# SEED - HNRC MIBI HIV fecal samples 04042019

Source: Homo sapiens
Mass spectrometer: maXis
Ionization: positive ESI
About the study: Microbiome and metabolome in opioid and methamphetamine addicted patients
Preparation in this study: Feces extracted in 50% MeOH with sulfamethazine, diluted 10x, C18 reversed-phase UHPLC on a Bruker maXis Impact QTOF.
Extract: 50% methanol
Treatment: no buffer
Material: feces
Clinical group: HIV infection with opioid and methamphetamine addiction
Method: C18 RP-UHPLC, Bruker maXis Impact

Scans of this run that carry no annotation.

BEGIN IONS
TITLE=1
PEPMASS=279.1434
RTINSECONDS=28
194.036 100
159.067 27
196.034 22
166.040 21
123.079 12
195.039 7
110.073 5
168.040 5
124.085 5
130.065 4
END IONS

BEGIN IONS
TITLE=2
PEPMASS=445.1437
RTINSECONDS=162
278.105 100
150.038 32
445.143 30
194.035 30
280.102 25
235.064 18
296.114 14
279.106 13
219.095 10
210.031 10
195.038 8
199.087 7
236.064 7
86.098 7
END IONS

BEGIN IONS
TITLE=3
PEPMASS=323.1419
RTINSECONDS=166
178.032 100
267.080 22
204.049 19
224.037 18
84.079 15
179.034 12
146.058 8
206.061 6
323.143 6
129.101 5
189.022 5
END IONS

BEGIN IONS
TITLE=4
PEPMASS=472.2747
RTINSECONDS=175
129.100 100
89.060 78
133.084 71
99.043 68
221.079 67
111.043 56
455.246 54
87.046 43
173.083 34
173.129 34
195.125 33
135.081 32
83.047 29
155.065 29
END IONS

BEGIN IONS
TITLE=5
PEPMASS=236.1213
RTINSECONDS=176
150.038 100
123.025 37
134.006 20
236.121 15
87.092 15
194.036 12
159.066 10
151.038 9
117.057 8
121.011 7
135.009 6
152.031 5
END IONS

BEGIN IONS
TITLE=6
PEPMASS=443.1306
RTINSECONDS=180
294.100 100
230.128 73
443.130 48
296.097 45
150.037 43
180.021 36
258.124 29
295.103 22
129.102 13
208.016 13
123.029 9
231.128 9
156.104 9
103.037 9
END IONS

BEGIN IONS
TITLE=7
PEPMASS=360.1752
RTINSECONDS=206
86.096 100
89.059 84
305.159 75
349.180 71
99.042 69
202.105 51
END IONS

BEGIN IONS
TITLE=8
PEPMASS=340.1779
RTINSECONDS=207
133.088 100
340.180 58
177.112 56
182.068 37
89.058 34
233.069 33
END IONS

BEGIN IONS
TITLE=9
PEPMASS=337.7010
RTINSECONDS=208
89.057 100
133.086 82
189.041 45
124.082 43
277.087 41
207.057 36
177.114 31
END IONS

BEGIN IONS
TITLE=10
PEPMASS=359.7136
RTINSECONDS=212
89.059 100
133.084 75
233.071 32
177.110 29
145.014 13
144.077 12
86.094 9
END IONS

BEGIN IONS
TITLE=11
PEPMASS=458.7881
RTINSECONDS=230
89.059 100
133.086 60
177.111 24
124.080 18
102.067 9
221.139 8
142.936 7
73.029 6
86.095 5
155.100 5
END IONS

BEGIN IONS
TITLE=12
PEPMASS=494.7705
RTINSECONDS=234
89.059 100
133.085 51
102.067 43
494.770 41
80.054 20
177.112 20
87.043 18
73.027 13
124.079 11
134.089 8
146.095 8
120.078 7
221.134 6
265.162 6
END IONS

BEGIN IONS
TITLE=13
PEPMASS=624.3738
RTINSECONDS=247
622.028 100
540.007 10
END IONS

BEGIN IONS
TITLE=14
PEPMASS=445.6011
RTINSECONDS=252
430.330 100
431.334 27
128.071 10
273.224 8
405.152 6
133.081 4
102.056 4
297.159 4
END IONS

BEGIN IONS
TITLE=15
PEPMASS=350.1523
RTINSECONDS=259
180.046 100
166.086 90
152.052 57
198.058 19
148.074 18
181.049 14
126.090 11
167.087 9
106.064 8
153.052 6
182.045 5
END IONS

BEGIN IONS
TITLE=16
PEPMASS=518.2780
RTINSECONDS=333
431.247 100
413.237 95
449.258 53
395.224 44
432.249 32
414.239 29
467.270 24
447.242 22
429.229 21
450.264 18
437.264 16
477.250 14
396.223 13
495.261 11
END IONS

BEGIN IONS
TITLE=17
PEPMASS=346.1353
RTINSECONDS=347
136.921 100
154.932 35
172.944 16
305.109 10
138.921 4
END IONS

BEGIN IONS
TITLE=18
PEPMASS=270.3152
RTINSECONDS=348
270.316 100
186.222 72
102.128 7
187.226 6
184.206 3
END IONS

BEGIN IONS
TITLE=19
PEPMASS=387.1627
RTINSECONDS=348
136.921 100
154.932 47
305.108 27
323.118 17
341.132 14
172.941 13
272.837 6
192.877 5
END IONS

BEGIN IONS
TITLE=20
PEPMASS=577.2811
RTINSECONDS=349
311.125 100
142.937 25
312.127 16
313.126 6
END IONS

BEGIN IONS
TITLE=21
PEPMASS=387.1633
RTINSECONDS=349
136.921 100
154.931 40
305.111 25
323.119 18
172.941 13
341.130 10
192.877 7
359.142 5
END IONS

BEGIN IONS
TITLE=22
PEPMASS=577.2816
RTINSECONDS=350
311.127 100
142.938 21
312.128 13
313.122 6
END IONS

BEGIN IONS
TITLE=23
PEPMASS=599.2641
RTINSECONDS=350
311.126 100
142.937 17
312.129 14
313.122 8
599.264 7
END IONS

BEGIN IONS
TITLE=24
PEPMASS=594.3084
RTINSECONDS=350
311.126 100
142.937 22
312.129 14
313.125 5
END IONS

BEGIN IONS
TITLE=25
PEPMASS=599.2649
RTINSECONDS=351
311.126 100
312.129 20
142.938 18
313.125 16
599.259 7
END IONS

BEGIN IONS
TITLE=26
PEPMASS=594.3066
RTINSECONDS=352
311.126 100
142.938 19
312.129 11
END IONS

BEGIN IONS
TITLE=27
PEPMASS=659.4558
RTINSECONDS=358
357.279 100
358.282 26
311.127 11
339.268 10
355.263 9
215.178 7
195.138 7
221.154 6
247.168 6
275.201 6
207.137 5
243.211 4
261.183 4
321.258 4
END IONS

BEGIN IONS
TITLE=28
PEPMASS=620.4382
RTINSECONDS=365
540.006 100
477.991 36
558.016 29
393.970 26
475.994 21
455.988 16
415.971 14
413.978 14
133.086 13
541.011 12
331.956 11
177.112 8
89.059 8
289.941 8
END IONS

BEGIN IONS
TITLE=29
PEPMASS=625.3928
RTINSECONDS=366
622.029 100
625.392 55
623.033 25
540.007 12
END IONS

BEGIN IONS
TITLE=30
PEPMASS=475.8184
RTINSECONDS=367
133.089 100
89.062 75
437.247 66
147.084 55
393.221 50
177.117 44
305.165 42
349.193 39
451.243 36
191.111 33
261.139 27
407.217 18
144.081 18
438.252 16
END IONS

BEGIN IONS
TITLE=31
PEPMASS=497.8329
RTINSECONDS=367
133.089 100
89.062 58
177.117 44
147.084 42
437.247 39
481.276 38
393.221 31
305.165 29
349.194 29
495.271 28
451.242 19
191.111 18
166.094 14
144.081 12
END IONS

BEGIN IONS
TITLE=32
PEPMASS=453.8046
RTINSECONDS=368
133.089 100
147.084 91
393.220 90
89.062 84
451.244 57
305.166 56
437.248 55
349.192 52
261.138 47
191.112 46
177.116 41
173.099 26
87.046 22
217.112 19
END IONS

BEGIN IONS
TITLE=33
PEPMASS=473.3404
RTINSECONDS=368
133.089 100
89.062 75
437.247 68
393.219 51
147.084 51
177.117 42
305.165 38
349.192 37
451.242 27
191.111 23
261.138 21
407.218 16
173.100 16
144.080 16
END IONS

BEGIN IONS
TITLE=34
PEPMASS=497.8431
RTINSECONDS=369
133.092 100
89.064 81
177.121 49
437.258 48
147.088 47
481.287 45
349.200 29
393.230 27
495.282 26
191.116 26
305.174 20
451.254 20
144.084 19
87.048 14
END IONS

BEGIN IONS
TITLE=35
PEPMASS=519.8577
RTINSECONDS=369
133.092 100
89.064 62
177.120 43
481.286 38
437.258 30
147.087 29
393.231 24
349.201 23
144.084 22
495.281 17
191.116 16
305.172 15
259.219 14
221.149 14
END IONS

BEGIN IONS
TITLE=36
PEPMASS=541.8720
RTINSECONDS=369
133.092 100
89.063 63
177.121 51
525.315 33
481.287 32
437.258 26
147.087 25
144.084 21
393.230 20
539.309 19
495.281 14
191.115 14
166.098 13
349.201 13
END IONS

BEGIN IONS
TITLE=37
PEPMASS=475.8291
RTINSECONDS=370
133.092 100
89.064 61
147.087 55
437.260 54
177.121 42
393.231 40
305.173 28
451.252 27
349.201 24
191.116 18
407.225 13
438.261 13
259.218 13
87.048 11
END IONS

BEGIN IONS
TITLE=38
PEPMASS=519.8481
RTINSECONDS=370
133.090 100
89.062 69
177.117 45
481.277 43
147.085 30
437.250 30
349.194 25
393.222 22
495.273 20
191.112 18
144.081 17
305.168 15
451.244 14
102.070 14
END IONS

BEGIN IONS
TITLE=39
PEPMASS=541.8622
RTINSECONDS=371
133.090 100
89.062 62
177.118 44
525.303 34
481.277 30
144.081 26
437.249 22
539.302 22
147.085 21
393.221 19
495.269 14
349.194 14
221.145 13
124.084 13
END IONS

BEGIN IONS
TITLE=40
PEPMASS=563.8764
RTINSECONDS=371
133.090 100
89.062 60
177.118 52
525.304 33
144.081 25
481.275 23
294.213 19
221.144 19
437.250 17
166.095 16
393.222 15
147.085 15
87.046 14
495.272 12
END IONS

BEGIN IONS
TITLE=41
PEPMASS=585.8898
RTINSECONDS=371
133.090 100
89.062 64
316.196 63
177.118 49
569.333 31
481.277 24
525.307 22
144.081 19
437.250 18
259.214 16
583.328 16
221.145 15
147.085 15
393.222 15
END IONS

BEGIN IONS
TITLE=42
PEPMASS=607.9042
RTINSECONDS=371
316.196 100
133.090 83
89.062 53
177.117 52
144.081 31
569.334 26
166.095 24
481.276 23
525.304 21
221.143 21
147.085 17
317.199 13
437.249 13
393.223 13
END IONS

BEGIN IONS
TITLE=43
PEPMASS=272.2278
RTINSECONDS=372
90.056 100
95.087 22
109.102 10
81.071 9
71.087 6
85.102 6
END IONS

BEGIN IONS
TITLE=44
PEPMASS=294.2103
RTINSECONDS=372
294.210 100
112.038 20
266.184 17
267.188 13
223.141 11
81.999 6
276.203 6
235.066 5
284.196 5
END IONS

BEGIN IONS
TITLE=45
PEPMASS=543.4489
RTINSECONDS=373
272.228 100
90.056 89
273.231 19
183.178 14
END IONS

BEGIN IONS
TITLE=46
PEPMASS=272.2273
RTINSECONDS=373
90.056 100
95.087 23
109.102 11
81.071 8
71.086 6
85.103 5
END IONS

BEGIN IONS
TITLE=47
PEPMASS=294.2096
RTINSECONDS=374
294.209 100
112.039 44
266.186 15
285.200 10
284.193 8
241.152 8
128.001 7
142.988 7
268.189 6
242.151 6
223.141 5
267.182 5
98.965 4
245.149 4
END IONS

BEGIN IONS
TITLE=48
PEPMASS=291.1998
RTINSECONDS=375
266.182 100
284.194 91
223.141 35
254.214 24
241.150 23
267.185 19
285.197 16
259.163 15
142.991 12
264.164 10
243.169 10
90.056 8
112.039 8
277.171 7
END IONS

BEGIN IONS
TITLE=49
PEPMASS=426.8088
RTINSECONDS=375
310.174 100
284.194 80
266.182 80
328.184 76
90.056 43
302.204 37
223.140 20
241.150 17
267.186 16
285.197 15
311.175 14
259.160 12
329.186 12
399.224 11
END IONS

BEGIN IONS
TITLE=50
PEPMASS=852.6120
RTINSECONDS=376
316.191 100
581.393 57
757.483 26
582.396 20
758.487 11
328.184 10
310.173 9
752.527 7
399.222 4
END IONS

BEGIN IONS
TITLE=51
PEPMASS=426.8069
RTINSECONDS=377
310.173 100
266.181 86
284.193 78
328.182 52
302.203 37
90.055 35
311.173 17
223.139 16
267.186 16
241.149 13
329.186 11
285.198 11
272.225 11
346.194 10
END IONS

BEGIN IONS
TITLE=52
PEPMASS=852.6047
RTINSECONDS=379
757.477 100
581.387 95
316.188 80
758.479 42
582.392 36
328.181 23
752.517 22
310.171 21
399.220 15
753.524 13
583.396 11
759.482 9
537.398 8
735.492 6
END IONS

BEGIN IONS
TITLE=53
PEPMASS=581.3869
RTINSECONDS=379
310.172 100
328.182 50
266.182 41
316.186 35
284.192 35
581.385 35
302.202 13
329.187 13
311.175 12
378.161 9
493.412 8
399.217 7
254.212 7
537.403 7
END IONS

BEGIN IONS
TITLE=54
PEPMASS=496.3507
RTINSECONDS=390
184.077 100
104.108 19
496.349 13
125.001 8
86.098 6
185.079 5
313.280 5
END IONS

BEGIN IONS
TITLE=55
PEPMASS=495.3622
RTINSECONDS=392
493.335 100
133.091 63
233.200 57
121.069 48
89.063 36
277.228 33
177.120 31
184.081 27
407.221 27
147.086 24
165.098 24
451.249 23
363.194 13
144.083 10
END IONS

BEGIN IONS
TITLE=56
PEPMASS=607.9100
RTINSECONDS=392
133.091 100
233.200 77
89.063 56
121.069 55
277.228 45
177.119 38
165.098 26
407.222 25
147.087 21
451.249 19
144.083 17
234.204 17
495.279 16
278.233 15
END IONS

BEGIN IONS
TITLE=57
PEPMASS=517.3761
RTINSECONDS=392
233.199 100
133.091 94
121.069 71
89.063 66
277.228 59
177.119 47
165.097 35
147.086 30
451.249 30
407.222 26
495.278 20
363.193 17
144.083 15
234.203 15
END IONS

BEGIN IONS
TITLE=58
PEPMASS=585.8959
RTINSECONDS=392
582.395 100
583.397 81
133.091 17
121.070 14
233.199 13
89.063 12
177.120 9
277.228 8
165.096 7
147.086 6
102.071 5
124.085 5
451.248 4
END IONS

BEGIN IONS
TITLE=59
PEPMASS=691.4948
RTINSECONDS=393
277.229 100
233.201 87
133.091 85
89.063 45
177.120 34
165.098 28
121.070 25
147.087 23
278.232 21
234.204 16
149.102 11
321.257 11
259.217 10
209.126 9
END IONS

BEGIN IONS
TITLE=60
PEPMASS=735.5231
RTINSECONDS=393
277.229 100
133.091 88
233.200 78
89.063 43
177.120 37
165.098 25
147.087 20
278.232 20
121.070 20
234.204 14
321.257 12
259.217 12
149.102 10
175.104 10
END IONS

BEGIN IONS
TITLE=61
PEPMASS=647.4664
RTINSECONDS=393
277.229 100
233.200 95
133.091 76
89.063 43
165.098 32
121.070 31
177.120 29
147.087 26
278.232 21
234.204 18
149.102 11
209.126 10
259.217 9
321.257 8
END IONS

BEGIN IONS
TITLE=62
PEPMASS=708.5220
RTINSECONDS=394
277.229 100
133.091 90
233.200 67
708.522 57
177.120 45
89.063 41
691.494 33
165.098 26
278.232 21
121.070 17
147.087 16
692.498 15
321.257 15
234.204 12
END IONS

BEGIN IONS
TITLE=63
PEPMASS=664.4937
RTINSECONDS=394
277.229 100
133.091 85
233.200 71
664.494 41
177.120 40
89.063 39
647.466 35
165.098 28
278.232 20
121.070 19
147.087 17
321.257 15
648.469 14
234.203 13
END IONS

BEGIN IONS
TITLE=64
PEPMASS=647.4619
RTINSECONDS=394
233.199 100
277.227 100
133.090 78
89.063 50
121.069 34
165.097 32
147.086 28
177.119 28
278.230 22
234.202 19
149.101 12
209.125 10
259.215 8
87.047 8
END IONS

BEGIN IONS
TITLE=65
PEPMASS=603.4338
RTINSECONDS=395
233.199 100
277.227 93
133.090 70
89.063 43
121.069 38
165.097 35
147.086 28
177.119 24
278.230 20
234.202 19
149.101 11
209.125 11
259.215 6
321.254 6
END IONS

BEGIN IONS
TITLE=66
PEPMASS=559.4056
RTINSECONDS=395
233.199 100
277.227 82
133.090 59
121.069 49
89.063 42
165.097 40
147.086 31
177.120 19
234.202 19
278.230 19
209.125 12
149.101 11
163.118 6
166.100 5
END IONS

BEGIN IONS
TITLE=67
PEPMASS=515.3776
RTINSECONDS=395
233.199 100
277.227 65
121.069 63
133.090 46
165.097 42
89.063 37
147.086 30
234.202 19
278.230 14
177.120 13
209.125 12
149.101 11
403.248 6
163.117 6
END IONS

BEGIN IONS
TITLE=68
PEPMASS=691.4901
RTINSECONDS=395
277.227 100
233.199 86
133.090 85
89.063 45
177.119 32
165.097 27
121.069 26
147.086 23
278.230 21
234.202 16
149.101 10
259.215 10
209.125 10
321.254 9
END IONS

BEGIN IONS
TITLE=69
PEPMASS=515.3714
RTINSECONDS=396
233.196 100
121.067 65
277.223 65
133.089 48
89.061 44
165.095 43
147.084 32
234.199 18
278.227 14
177.118 13
209.122 12
149.099 11
163.116 6
122.071 6
END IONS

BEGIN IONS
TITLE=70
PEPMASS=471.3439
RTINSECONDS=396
233.196 100
121.067 96
165.095 56
277.223 53
89.061 43
133.089 41
147.084 34
234.199 19
209.122 14
278.227 12
359.216 11
149.099 10
177.119 10
93.072 9
END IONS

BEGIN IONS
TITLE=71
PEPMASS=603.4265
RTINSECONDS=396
233.196 100
277.223 94
133.089 68
89.061 44
121.067 38
165.095 36
147.084 27
177.117 24
234.199 19
278.227 19
209.122 11
149.099 11
321.251 7
259.212 7
END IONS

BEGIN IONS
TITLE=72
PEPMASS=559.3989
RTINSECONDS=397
233.196 100
277.223 84
133.089 58
121.067 49
89.061 41
165.095 38
147.084 29
234.199 20
177.117 18
278.226 18
209.122 12
149.099 11
163.115 6
135.084 6
END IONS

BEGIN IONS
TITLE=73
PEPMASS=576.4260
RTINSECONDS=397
277.223 100
233.196 81
133.089 81
165.095 43
89.061 41
177.116 35
121.067 33
559.398 31
447.270 24
278.227 22
147.084 20
209.122 17
234.199 15
576.425 14
END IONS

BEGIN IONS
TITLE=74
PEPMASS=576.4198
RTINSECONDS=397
277.220 100
233.193 83
133.087 78
165.093 44
89.061 42
121.066 36
177.115 34
559.392 31
447.266 23
278.224 21
147.082 21
209.120 17
234.197 16
576.419 14
END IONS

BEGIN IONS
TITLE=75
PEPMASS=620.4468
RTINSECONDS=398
277.220 100
133.087 82
233.193 76
89.060 40
177.114 37
165.093 34
603.420 34
121.066 26
620.446 25
278.224 21
147.082 20
491.292 16
234.197 14
209.120 13
END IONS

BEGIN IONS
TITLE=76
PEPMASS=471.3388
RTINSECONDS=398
233.193 100
121.066 93
165.093 58
277.220 54
133.087 43
89.060 40
147.082 37
234.196 19
209.120 14
359.211 12
278.224 11
149.098 11
177.118 11
122.070 10
END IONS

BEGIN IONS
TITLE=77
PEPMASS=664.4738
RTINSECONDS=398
277.220 100
133.087 84
233.193 72
89.060 43
177.114 40
664.473 35
647.447 32
165.093 31
278.224 22
121.066 20
147.082 19
321.247 15
234.197 13
648.450 13
END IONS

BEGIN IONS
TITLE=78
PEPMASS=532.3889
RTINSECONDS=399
233.192 100
277.218 100
133.086 81
165.092 60
121.065 57
89.060 49
403.236 39
177.113 32
515.362 28
147.081 27
209.118 23
278.222 21
234.195 19
321.245 11
END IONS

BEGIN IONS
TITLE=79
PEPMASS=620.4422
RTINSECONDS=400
277.218 100
133.086 88
233.192 79
89.060 43
177.113 38
165.092 35
603.415 33
540.011 25
121.065 25
147.081 24
620.443 21
278.222 21
209.119 17
491.289 16
END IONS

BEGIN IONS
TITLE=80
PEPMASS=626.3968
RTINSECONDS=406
626.397 100
623.032 61
624.032 17
541.008 10
478.996 3
559.022 3
622.033 2
END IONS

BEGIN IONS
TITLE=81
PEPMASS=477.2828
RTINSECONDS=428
477.282 100
191.148 5
227.089 5
END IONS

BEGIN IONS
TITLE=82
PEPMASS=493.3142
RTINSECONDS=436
493.314 100
491.302 25
END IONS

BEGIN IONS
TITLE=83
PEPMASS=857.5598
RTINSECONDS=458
857.561 100
854.609 3
428.143 2
133.084 2
END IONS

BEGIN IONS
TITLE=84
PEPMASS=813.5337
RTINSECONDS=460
813.537 100
810.574 5
526.359 3
89.061 2
184.073 2
133.086 2
END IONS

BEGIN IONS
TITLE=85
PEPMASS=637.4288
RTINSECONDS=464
637.430 100
519.264 1
634.409 1
634.463 1
617.490 1
577.257 1
END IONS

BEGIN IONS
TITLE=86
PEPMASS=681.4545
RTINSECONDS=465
681.458 100
353.265 13
301.212 4
END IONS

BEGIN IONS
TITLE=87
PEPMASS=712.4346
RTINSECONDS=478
712.433 100
519.252 11
80.949 11
END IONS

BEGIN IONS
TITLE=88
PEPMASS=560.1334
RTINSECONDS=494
560.131 100
357.069 20
358.062 10
225.065 9
283.051 9
80.947 7
223.064 7
301.214 6
268.997 6
356.068 6
207.032 6
303.057 6
224.060 5
301.059 5
END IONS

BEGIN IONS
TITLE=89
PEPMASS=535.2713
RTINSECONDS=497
535.270 100
507.284 11
282.279 7
508.274 7
447.226 6
435.255 5
448.222 5
506.234 4
463.287 4
277.215 3
497.262 3
285.008 3
123.117 3
434.212 3
END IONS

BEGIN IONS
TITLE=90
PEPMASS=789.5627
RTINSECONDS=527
789.565 100
133.085 9
233.170 6
117.089 4
89.059 4
357.271 4
184.073 4
254.145 4
397.277 3
166.091 3
358.285 3
73.028 3
END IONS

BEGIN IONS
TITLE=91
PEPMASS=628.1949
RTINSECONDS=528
355.070 100
223.063 53
356.069 41
281.051 36
299.061 29
267.000 29
285.010 29
225.043 23
357.067 20
341.016 19
371.100 18
625.394 17
207.032 14
224.064 12
END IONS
